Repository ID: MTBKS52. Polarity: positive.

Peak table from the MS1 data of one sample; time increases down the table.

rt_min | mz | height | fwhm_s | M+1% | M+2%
17.29 | 613.543 | 3.0e1 | 19 | - | -
17.29 | 712.670 | 2.8e1 | 5 | - | -
17.29 | 498.507 | 2.8e1 | 8 | - | -
17.29 | 687.651 | 2.7e1 | 5 | - | -
17.29 | 494.469 | 2.1e1 | 3 | - | -
17.29 | 385.289 | 1.3e1 | 6 | - | -
17.29 | 257.140 | 1.2e1 | 3 | - | -
17.30 | 526.531 | 4.7e1 | 6 | - | -
17.30 | 704.684 | 4.6e1 | 9 | - | -
17.30 | 589.540 | 4.4e1 | 13 | - | -
17.30 | 541.545 | 2.5e1 | 6 | - | -
17.30 | 770.726 | 1.3e1 | 5 | - | -
17.31 | 665.657 | 4.5e1 | 5 | - | -
17.31 | 422.338 | 3.9e1 | 5 | - | -
17.31 | 535.493 | 2.3e1 | 4 | - | -
17.31 | 530.832 | 2.0e1 | 4 | - | -
17.32 | 658.633 | 4.3e1 | 4 | - | -
17.32 | 469.921 | 4.2e1 | 4 | - | -
17.32 | 601.545 | 3.8e1 | 4 | - | -
17.32 | 539.521 | 3.3e1 | 5 | - | -
17.32 | 575.523 | 3.3e1 | 20 | - | -
17.32 | 498.898 | 3.1e1 | 9 | - | -
17.32 | 549.511 | 3.0e1 | 3 | - | -
17.32 | 544.473 | 2.2e1 | 8 | - | -
17.32 | 641.576 | 2.2e1 | 3 | - | -
17.32 | 741.863 | 2.0e1 | 5 | - | -
17.32 | 597.505 | 1.9e1 | 9 | - | -
17.32 | 773.783 | 1.7e1 | 5 | - | -
17.32 | 408.356 | 1.3e1 | 5 | - | -
17.32 | 608.420 | 1.1e1 | 5 | - | -
17.33 | 663.647 | 3.8e1 | 5 | - | -
17.33 | 677.675 | 3.8e1 | 7 | - | -
17.33 | 570.591 | 3.4e1 | 6 | - | -
17.33 | 566.883 | 2.9e1 | 7 | - | -
17.33 | 506.470 | 2.9e1 | 4 | - | -
17.33 | 112.087 | 2.0e1 | 12 | - | -
17.33 | 746.715 | 1.9e1 | 4 | - | -
17.33 | 657.616 | 1.6e1 | 4 | - | -
17.33 | 508.930 | 1.6e1 | 4 | - | -
17.33 | 495.470 | 1.1e1 | 4 | - | -
